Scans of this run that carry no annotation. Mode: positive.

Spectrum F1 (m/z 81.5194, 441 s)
76.514:94 | 79.017:1000 | 80.018:137

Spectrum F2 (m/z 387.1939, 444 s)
172.879:71 | 175.015:608 | 180.907:71 | 181.187:74 | 191.024:74 | 196.980:79 | 230.896:85 | 232.088:127 | 241.937:71 | 266.947:71 | 280.901:79 | 302.968:79 | 307.043:79 | 327.079:77 | 331.124:323 | 332.133:249 | 348.185:82 | 360.196:85 | 385.140:85 | 385.196:90 | 385.287:124 | 387.194:1000

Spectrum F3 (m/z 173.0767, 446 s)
113.963:69 | 130.992:155 | 131.929:83 | 132.017:90 | 132.932:87 | 141.074:134 | 142.015:116 | 149.940:97 | 150.012:90 | 150.937:87 | 150.970:141 | 152.164:72 | 154.091:54 | 173.077:1000

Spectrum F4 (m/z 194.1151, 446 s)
107.079:49 | 121.025:56 | 125.093:51 | 135.044:178 | 136.047:51 | 151.941:80 | 152.937:117 | 152.979:92 | 153.953:100 | 158.996:85 | 159.016:88 | 167.067:217 | 171.000:61 | 185.024:66 | 194.115:1000

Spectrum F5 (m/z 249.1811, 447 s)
98.976:140 | 110.977:100 | 124.083:58 | 128.003:73 | 131.084:73 | 136.063:73 | 140.890:58 | 144.953:49 | 169.052:112 | 185.008:82 | 188.937:58 | 191.028:49 | 195.924:52 | 207.761:40 | 207.870:76 | 211.067:49 | 227.087:125 | 232.164:106 | 236.087:82 | 239.074:58 | 249.182:1000

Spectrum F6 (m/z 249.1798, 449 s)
98.969:91 | 107.084:91 | 119.058:130 | 119.083:166 | 125.027:94 | 135.080:626 | 136.081:182 | 141.991:74 | 147.040:72 | 155.012:98 | 156.041:106 | 160.044:278 | 160.998:79 | 169.047:427 | 178.056:225 | 181.061:82 | 191.028:84 | 214.078:98 | 227.057:84 | 227.081:290 | 236.086:909 | 245.095:1000

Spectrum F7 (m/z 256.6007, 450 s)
98.986:101 | 116.984:87 | 132.957:94 | 135.078:1000 | 150.964:87 | 152.996:170 | 163.153:141 | 164.869:97 | 169.036:130 | 173.971:97 | 191.013:162 | 194.013:101 | 195.138:162 | 203.022:108 | 214.983:224 | 218.987:79 | 221.120:130 | 227.074:119 | 228.015:90 | 236.101:209 | 244.072:184 | 245.043:87

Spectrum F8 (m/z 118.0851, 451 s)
94.941:97 | 100.075:50 | 118.085:1000

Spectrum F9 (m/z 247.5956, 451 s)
98.974:127 | 135.084:291 | 142.047:79 | 143.993:68 | 146.017:87 | 147.084:79 | 148.985:59 | 149.037:59 | 151.045:62 | 156.043:89 | 163.057:74 | 169.051:367 | 173.010:98 | 178.056:278 | 192.038:64 | 195.033:57 | 208.078:70 | 215.079:89 | 227.076:110 | 236.084:399 | 237.090:62 | 245.093:1000

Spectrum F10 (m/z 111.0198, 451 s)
77.996:225 | 78.997:166 | 83.996:92 | 87.004:1000 | 88.003:683 | 88.023:125 | 89.001:96 | 90.005:232 | 93.002:196 | 96.006:214 | 97.009:203 | 97.999:74 | 98.020:148 | 99.011:494 | 99.948:81 | 100.014:281 | 101.007:125

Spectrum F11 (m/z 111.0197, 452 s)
77.998:1000 | 82.995:127 | 83.995:211 | 87.003:456 | 88.002:137 | 88.024:181 | 90.007:177 | 96.007:353 | 97.008:260 | 99.014:152 | 100.030:123 | 108.923:103

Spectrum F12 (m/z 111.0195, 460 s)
78.000:1000 | 78.998:400 | 79.995:171 | 80.008:147 | 83.998:418 | 87.004:659 | 88.003:794 | 88.999:371 | 90.015:153 | 91.007:147 | 92.999:177 | 96.009:512 | 97.007:206 | 99.014:182 | 100.009:129 | 106.015:177 | 108.999:82 | 109.030:265

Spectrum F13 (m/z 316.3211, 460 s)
99.986:68 | 125.059:60 | 127.081:34 | 128.961:84 | 147.074:47 | 158.015:112 | 171.979:42 | 178.964:65 | 214.862:68 | 236.921:68 | 256.926:57 | 256.983:60 | 269.063:47 | 272.000:47 | 295.171:60 | 298.927:47 | 314.328:68 | 316.319:1000

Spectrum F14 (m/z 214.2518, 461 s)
85.096:89 | 111.078:93 | 125.985:80 | 128.983:93 | 131.928:89 | 132.954:212 | 133.928:199 | 140.957:142 | 142.948:97 | 145.019:150 | 173.951:128 | 174.965:49 | 180.982:133 | 188.998:102 | 191.924:199 | 191.969:425 | 192.963:89 | 195.028:97 | 195.076:66 | 206.117:155 | 214.250:1000

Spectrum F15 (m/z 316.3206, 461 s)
106.087:81 | 127.077:116 | 131.086:78 | 135.004:93 | 149.133:97 | 175.026:81 | 202.897:93 | 209.975:116 | 212.957:58 | 222.949:58 | 246.878:81 | 254.995:89 | 255.166:140 | 256.123:66 | 256.926:74 | 257.913:128 | 286.902:105 | 297.208:85 | 298.130:93 | 310.987:66 | 314.793:190 | 316.318:1000

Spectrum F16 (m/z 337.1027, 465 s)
103.077:51 | 120.074:51 | 125.035:57 | 164.023:32 | 174.878:26 | 185.127:53 | 193.089:51 | 217.025:34 | 235.026:36 | 243.742:55 | 244.289:55 | 245.993:55 | 283.913:59 | 288.940:40 | 294.128:65 | 303.938:63 | 305.013:28 | 316.169:77 | 323.907:36 | 335.156:329 | 335.190:75 | 337.105:1000

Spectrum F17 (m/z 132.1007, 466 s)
86.095:968 | 90.903:54 | 90.949:144 | 112.961:95 | 113.968:149 | 118.985:162 | 121.947:113 | 122.009:90 | 122.033:140 | 132.099:1000

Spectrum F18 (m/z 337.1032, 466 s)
80.917:78 | 143.001:78 | 159.008:90 | 166.995:72 | 170.995:64 | 172.873:70 | 177.114:93 | 177.167:81 | 197.048:64 | 204.971:96 | 215.904:64 | 220.033:64 | 223.076:67 | 227.059:81 | 231.167:67 | 274.946:122 | 298.923:93 | 303.185:116 | 307.087:99 | 317.142:75 | 335.150:110 | 337.103:1000

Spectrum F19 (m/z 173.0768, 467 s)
88.015:62 | 116.988:152 | 127.024:105 | 131.930:62 | 131.949:105 | 132.957:101 | 133.926:76 | 138.077:152 | 144.086:40 | 149.986:62 | 150.008:94 | 150.966:72 | 154.966:87 | 155.976:65 | 173.077:1000

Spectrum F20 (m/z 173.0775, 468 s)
127.956:71 | 130.061:87 | 131.005:59 | 131.930:267 | 132.002:115 | 149.960:75 | 150.015:106 | 153.955:65 | 155.975:47 | 165.003:93 | 167.971:158 | 173.077:1000

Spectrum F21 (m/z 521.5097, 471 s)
104.106:123 | 123.057:119 | 167.001:119 | 184.073:1000 | 185.073:151 | 186.077:131 | 259.090:123 | 269.078:111 | 279.133:107 | 306.923:182 | 370.955:123 | 371.971:127 | 385.276:182 | 411.015:127 | 442.915:151 | 453.946:119 | 472.042:111 | 498.513:325 | 500.309:198 | 509.486:127 | 518.321:508 | 519.324:516

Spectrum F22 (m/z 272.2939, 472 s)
80.946:31 | 135.002:31 | 136.874:47 | 136.906:40 | 170.914:47 | 188.134:28 | 202.077:49 | 205.050:40 | 207.021:38 | 211.065:38 | 211.103:40 | 213.885:52 | 229.108:43 | 230.024:49 | 231.083:47 | 237.019:30 | 247.118:43 | 248.045:33 | 270.180:35 | 272.293:1000

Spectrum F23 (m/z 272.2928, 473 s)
76.970:94 | 119.082:81 | 124.987:58 | 136.927:78 | 140.917:44 | 147.120:78 | 163.145:64 | 174.035:83 | 191.920:50 | 197.925:47 | 213.056:56 | 225.136:69 | 228.971:78 | 242.132:72 | 244.262:89 | 256.259:75 | 265.135:44 | 272.292:1000

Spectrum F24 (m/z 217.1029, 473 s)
92.899:54 | 116.106:57 | 125.951:72 | 133.929:141 | 135.925:139 | 139.008:67 | 142.953:109 | 151.937:89 | 159.008:124 | 159.939:62 | 171.034:74 | 174.960:35 | 174.992:54 | 175.908:59 | 176.948:109 | 194.983:72 | 195.089:74 | 213.094:67 | 217.103:1000

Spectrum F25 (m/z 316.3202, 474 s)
89.080:36 | 97.098:36 | 106.086:132 | 113.094:49 | 117.068:45 | 158.921:45 | 161.133:58 | 162.941:39 | 172.019:52 | 189.102:36 | 223.063:201 | 225.039:100 | 229.994:68 | 241.040:55 | 272.196:39 | 274.126:38 | 279.232:64 | 282.056:48 | 289.892:45 | 297.079:46 | 299.061:91 | 316.320:1000

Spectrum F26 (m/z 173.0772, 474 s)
84.960:118 | 92.897:39 | 118.975:82 | 130.062:111 | 131.928:136 | 132.928:82 | 133.930:79 | 140.015:72 | 142.947:122 | 149.021:86 | 152.041:79 | 153.965:93 | 157.971:68 | 167.967:65 | 173.076:1000

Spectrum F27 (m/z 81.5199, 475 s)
76.511:93 | 79.017:1000 | 79.515:116

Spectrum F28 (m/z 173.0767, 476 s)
85.945:98 | 113.015:110 | 121.081:49 | 125.965:200 | 131.930:167 | 133.926:90 | 137.962:90 | 149.937:94 | 150.011:220 | 150.060:171 | 150.966:184 | 153.961:118 | 155.980:114 | 171.101:94 | 173.077:1000

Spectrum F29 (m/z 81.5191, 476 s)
76.515:526 | 79.017:1000

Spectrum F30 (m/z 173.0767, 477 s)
109.065:160 | 121.959:119 | 130.062:201 | 131.946:160 | 132.099:183 | 137.963:96 | 142.950:114 | 150.014:279 | 165.966:105 | 173.078:1000

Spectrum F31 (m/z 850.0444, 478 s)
136.076:117 | 227.002:119 | 229.928:81 | 248.919:74 | 368.997:76 | 416.936:91 | 431.941:86 | 469.122:79 | 523.471:119 | 544.108:71 | 563.974:91 | 566.715:89 | 653.083:76 | 663.003:94 | 675.982:129 | 694.159:91 | 753.271:79 | 756.427:76 | 807.892:79 | 807.999:1000 | 809.008:421 | 850.042:528

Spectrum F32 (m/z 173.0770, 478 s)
126.971:79 | 130.059:141 | 131.926:92 | 149.002:105 | 149.938:102 | 150.005:148 | 150.941:53 | 155.976:128 | 159.965:69 | 173.077:1000

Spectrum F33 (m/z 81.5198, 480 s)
76.515:324 | 78.784:91 | 79.018:1000 | 79.053:133

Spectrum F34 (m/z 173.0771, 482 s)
116.918:125 | 130.962:71 | 131.931:118 | 132.003:161 | 132.890:94 | 132.961:78 | 133.927:75 | 142.948:90 | 148.955:122 | 149.937:227 | 150.016:122 | 150.942:110 | 150.973:71 | 151.969:59 | 153.953:98 | 155.082:55 | 167.080:102 | 169.954:157 | 173.075:1000

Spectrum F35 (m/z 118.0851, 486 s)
94.943:68 | 98.974:68 | 98.984:68 | 104.937:92 | 118.085:1000

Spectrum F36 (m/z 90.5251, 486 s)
78.001:86 | 78.997:75 | 82.994:121 | 87.003:1000 | 88.003:668 | 88.021:189

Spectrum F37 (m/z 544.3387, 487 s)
104.110:68 | 124.074:36 | 124.996:42 | 184.073:1000 | 262.163:39 | 290.998:40 | 319.938:35 | 324.242:40 | 431.196:31 | 432.938:36 | 442.471:46 | 479.164:31 | 482.558:31 | 498.482:134 | 499.000:52 | 499.505:39 | 507.500:148 | 509.990:76 | 514.454:34 | 519.006:73 | 524.641:39 | 544.341:549

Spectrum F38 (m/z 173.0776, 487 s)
84.957:85 | 92.898:80 | 125.972:89 | 130.061:116 | 131.912:143 | 131.931:303 | 132.888:58 | 149.940:112 | 149.965:94 | 150.964:103 | 151.937:174 | 155.976:214 | 173.077:1000

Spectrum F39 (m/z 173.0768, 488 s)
102.946:108 | 131.925:112 | 133.969:152 | 137.846:76 | 137.952:90 | 149.942:72 | 155.976:85 | 173.077:1000

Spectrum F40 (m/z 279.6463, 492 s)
112.990:457 | 116.001:443 | 118.920:371 | 156.890:643 | 158.017:557 | 158.040:357 | 162.949:428 | 163.058:386 | 172.905:371 | 180.956:628 | 184.070:1000 | 198.967:386 | 200.867:729 | 201.010:457 | 228.980:486 | 233.068:343 | 240.100:743 | 240.879:357 | 242.801:671 | 246.944:371 | 248.126:428 | 261.141:357

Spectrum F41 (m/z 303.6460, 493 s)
91.053:1000 | 113.061:225 | 136.933:343 | 162.941:294 | 167.012:235 | 179.010:255 | 181.023:235 | 184.949:265 | 185.077:235 | 190.001:431 | 196.996:255 | 197.025:235 | 212.229:451 | 223.051:265 | 246.088:314 | 248.074:294 | 258.088:255 | 274.987:569 | 275.117:343 | 284.924:225 | 291.130:235 | 295.140:304

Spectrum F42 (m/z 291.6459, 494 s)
104.102:922 | 112.987:297 | 131.001:406 | 133.104:438 | 135.083:516 | 158.035:344 | 158.928:406 | 179.037:312 | 184.072:1000 | 193.925:266 | 209.870:312 | 209.920:344 | 213.088:344 | 217.090:422 | 220.117:422 | 222.056:469 | 235.013:391 | 238.948:484 | 242.096:375 | 248.893:297 | 252.938:312 | 267.944:359

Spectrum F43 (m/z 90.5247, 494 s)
75.008:150 | 77.998:98 | 79.018:270 | 82.997:212 | 87.003:1000 | 88.004:593 | 88.997:62

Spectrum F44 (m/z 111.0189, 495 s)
77.999:419 | 78.997:302 | 82.997:66 | 83.998:279 | 87.004:698 | 88.003:1000 | 90.012:123 | 96.008:292 | 96.862:56 | 97.008:542 | 97.998:163 | 99.013:140 | 100.012:156 | 101.010:143

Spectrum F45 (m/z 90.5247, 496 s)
77.998:247 | 78.036:48 | 79.019:317 | 82.996:185 | 83.994:62 | 84.946:106 | 86.078:115 | 87.004:1000 | 88.003:463 | 88.021:282

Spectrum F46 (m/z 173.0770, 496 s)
90.937:64 | 114.945:82 | 128.106:105 | 130.101:50 | 131.930:178 | 131.994:94 | 132.964:85 | 133.928:108 | 137.965:64 | 149.939:41 | 150.966:73 | 151.937:50 | 153.960:61 | 155.978:67 | 156.104:56 | 163.969:99 | 173.077:1000

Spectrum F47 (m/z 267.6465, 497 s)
91.052:156 | 98.975:112 | 109.101:168 | 118.916:168 | 123.114:134 | 124.992:168 | 137.969:218 | 154.943:196 | 158.027:129 | 162.063:145 | 181.027:380 | 184.072:1000 | 184.889:184 | 184.954:140 | 184.996:145 | 191.177:162 | 202.889:112 | 209.033:145 | 240.104:447 | 241.099:129 | 244.097:179 | 261.935:117

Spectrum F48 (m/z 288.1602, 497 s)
140.888:173 | 158.011:165 | 184.070:609 | 195.908:158 | 196.965:248 | 202.892:180 | 224.115:165 | 240.022:158 | 240.099:707 | 241.099:211 | 242.109:233 | 245.794:165 | 252.211:211 | 265.167:241 | 266.946:316 | 268.151:338 | 268.820:286 | 276.734:218 | 277.156:1000 | 282.932:218 | 286.203:150 | 286.310:195

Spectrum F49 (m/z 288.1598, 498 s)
125.001:244 | 130.025:219 | 143.004:244 | 143.111:228 | 155.131:236 | 180.958:236 | 184.072:463 | 194.930:260 | 203.022:293 | 215.001:236 | 231.044:228 | 232.874:374 | 238.911:252 | 240.101:1000 | 244.008:219 | 248.945:415 | 256.966:211 | 267.848:260 | 268.152:626 | 273.920:244 | 277.162:715 | 281.896:219

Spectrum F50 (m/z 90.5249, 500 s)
77.999:338 | 78.998:235 | 79.016:316 | 82.998:72 | 87.003:1000 | 88.004:831

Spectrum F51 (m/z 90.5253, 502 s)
77.998:446 | 78.998:913 | 79.019:924 | 87.000:978 | 88.004:1000 | 88.997:446

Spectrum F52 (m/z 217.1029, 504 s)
74.936:88 | 118.087:56 | 129.105:91 | 133.931:50 | 135.925:252 | 143.073:73 | 154.936:53 | 155.883:53 | 158.011:111 | 169.950:32 | 175.809:32 | 176.949:111 | 205.073:56 | 206.942:76 | 217.102:1000

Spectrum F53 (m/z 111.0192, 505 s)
77.996:93 | 78.999:475 | 83.995:105 | 87.004:1000 | 88.003:658 | 92.999:51 | 96.007:89 | 97.008:977 | 99.012:117 | 100.014:315 | 106.015:121 | 109.020:354

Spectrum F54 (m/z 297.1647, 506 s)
95.084:271 | 124.997:307 | 130.999:250 | 137.131:245 | 158.021:328 | 184.076:443 | 196.928:344 | 206.921:286 | 237.990:672 | 239.237:1000 | 240.096:766 | 252.953:458 | 256.004:740 | 258.004:354 | 271.252:281 | 276.130:391 | 276.905:380 | 277.125:500 | 277.152:698 | 279.111:255 | 295.141:250 | 297.166:297

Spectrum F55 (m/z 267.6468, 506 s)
85.104:113 | 104.106:711 | 105.106:98 | 112.990:198 | 118.921:345 | 136.932:90 | 144.036:80 | 150.035:101 | 154.947:121 | 158.041:387 | 162.943:415 | 180.955:150 | 184.073:1000 | 185.081:160 | 192.958:131 | 210.965:227 | 222.025:139 | 226.015:214 | 228.975:201 | 240.101:242 | 241.113:103 | 249.139:95

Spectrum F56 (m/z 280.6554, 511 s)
127.109:590 | 135.914:667 | 150.027:641 | 158.038:820 | 174.898:846 | 184.069:641 | 191.006:820 | 192.913:1000 | 200.870:641 | 207.009:641 | 215.926:769 | 215.992:948 | 216.857:718 | 218.865:769 | 219.870:692 | 240.097:898 | 242.284:923 | 264.167:590 | 266.928:872 | 272.124:898 | 272.151:667 | 278.962:615

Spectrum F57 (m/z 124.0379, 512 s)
78.034:16 | 113.962:38 | 115.956:14 | 116.973:45 | 124.038:1000

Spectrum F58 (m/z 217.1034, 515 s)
111.982:39 | 129.971:41 | 133.929:124 | 135.921:102 | 151.936:41 | 158.018:74 | 159.085:31 | 160.880:54 | 174.810:44 | 174.833:44 | 174.952:87 | 175.122:50 | 176.925:52 | 176.953:44 | 180.945:52 | 185.089:44 | 194.015:65 | 205.037:65 | 217.102:1000

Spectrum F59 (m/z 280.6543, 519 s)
86.093:496 | 95.086:252 | 104.103:771 | 109.099:323 | 112.990:803 | 113.992:260 | 118.920:472 | 131.001:512 | 132.993:236 | 136.931:457 | 156.887:244 | 158.036:512 | 167.044:646 | 180.884:236 | 184.074:1000 | 192.954:323 | 228.977:638 | 234.925:315 | 238.935:244 | 240.097:929 | 259.310:252 | 260.134:323

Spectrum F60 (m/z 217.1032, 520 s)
98.985:84 | 135.924:323 | 135.969:81 | 139.998:39 | 151.977:60 | 156.083:72 | 158.010:138 | 171.033:99 | 174.898:63 | 174.952:81 | 174.979:57 | 175.903:90 | 176.946:69 | 188.989:81 | 192.973:51 | 199.095:78 | 210.980:39 | 211.880:60 | 212.984:63 | 217.103:1000

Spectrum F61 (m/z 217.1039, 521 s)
97.984:106 | 102.944:87 | 102.969:83 | 133.928:348 | 134.933:42 | 135.919:76 | 140.065:91 | 147.958:80 | 151.096:99 | 158.007:83 | 159.093:68 | 171.946:140 | 172.095:117 | 173.957:87 | 183.102:61 | 186.912:61 | 194.034:83 | 217.104:1000

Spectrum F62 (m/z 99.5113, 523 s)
78.999:705 | 80.971:242 | 83.996:621 | 87.003:1000 | 88.004:273 | 90.006:235 | 97.007:826 | 97.999:295

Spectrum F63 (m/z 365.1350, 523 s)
106.036:62 | 133.933:89 | 154.952:52 | 156.970:59 | 203.139:77 | 226.870:71 | 235.133:49 | 263.106:68 | 263.958:86 | 266.932:83 | 273.903:108 | 277.803:68 | 282.812:62 | 283.288:108 | 312.104:77 | 313.891:43 | 322.108:65 | 328.924:68 | 341.240:77 | 344.146:86 | 363.048:114 | 365.135:1000

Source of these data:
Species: Mus musculus
MS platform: Bruker impact HD (Q-TOF)
Study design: Untargeted metabolomics of maternal and fetal samples from mice at embryonic day 15.5 in a maternal immune stimulation (MIA) pregnancy model.
Time: embryonic day 15.5
Dataset: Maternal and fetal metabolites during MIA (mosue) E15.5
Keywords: pregnancy, microbiome, fetomaternal, E15.5
Accession: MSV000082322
